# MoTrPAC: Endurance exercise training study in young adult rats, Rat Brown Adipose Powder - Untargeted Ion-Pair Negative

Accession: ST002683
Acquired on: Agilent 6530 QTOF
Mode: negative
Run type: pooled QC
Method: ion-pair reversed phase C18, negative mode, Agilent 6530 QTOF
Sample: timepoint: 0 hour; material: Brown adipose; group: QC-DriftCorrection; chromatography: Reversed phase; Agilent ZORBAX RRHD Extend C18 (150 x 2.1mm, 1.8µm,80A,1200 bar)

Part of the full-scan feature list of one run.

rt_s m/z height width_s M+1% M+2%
64 1018.969 1.1e4 4 - -
64 1100.974 9.3e3 4 - -
64 772.949 8.5e3 4 - -
64 1116.952 7.9e3 4 46 -
64 1036.943 5.1e3 8 - -
65 396.998 1.1e4 4 - -
65 1059.944 9.2e3 7 - -
65 856.956 7.7e3 4 - -
65 952.939 7.5e3 4 - -
65 496.978 7.0e3 4 - -
65 1141.952 5.9e3 7 - -
65 774.948 5.4e3 4 - -
65 870.932 5.4e3 4 - -
65 1132.937 4.9e3 6 - -
65 1180.948 4.7e3 6 - -
65 954.936 4.6e3 4 - -
65 241.005 4.5e3 4 - -
65 1044.968 4.4e3 7 - -
65 1050.929 3.9e3 5 - -
66 1104.857 8.6e3 5 - -
66 601.983 7.8e3 8 - -
66 1187.936 6.2e3 4 - -
66 962.952 6.1e3 7 - -
66 1000.965 5.0e3 6 - -
66 1196.933 4.9e3 7 - -
66 1049.950 4.8e3 7 - -
66 1081.974 4.6e3 7 - -
66 1114.975 3.7e3 7 - -
66 1162.974 3.7e3 7 - -
67 991.904 1.2e4 6 - -
67 991.017 1.2e4 6 - -
67 1171.001 7.7e3 6 - -
67 909.013 6.7e3 6 - -
67 1141.050 6.3e3 6 - -
67 631.050 6.0e3 6 - -
67 1186.978 4.1e3 6 - -
67 1099.949 4.0e3 6 - -
67 1080.977 3.6e3 7 - -
67 963.032 3.5e3 5 - -
67 865.049 3.2e3 6 - -
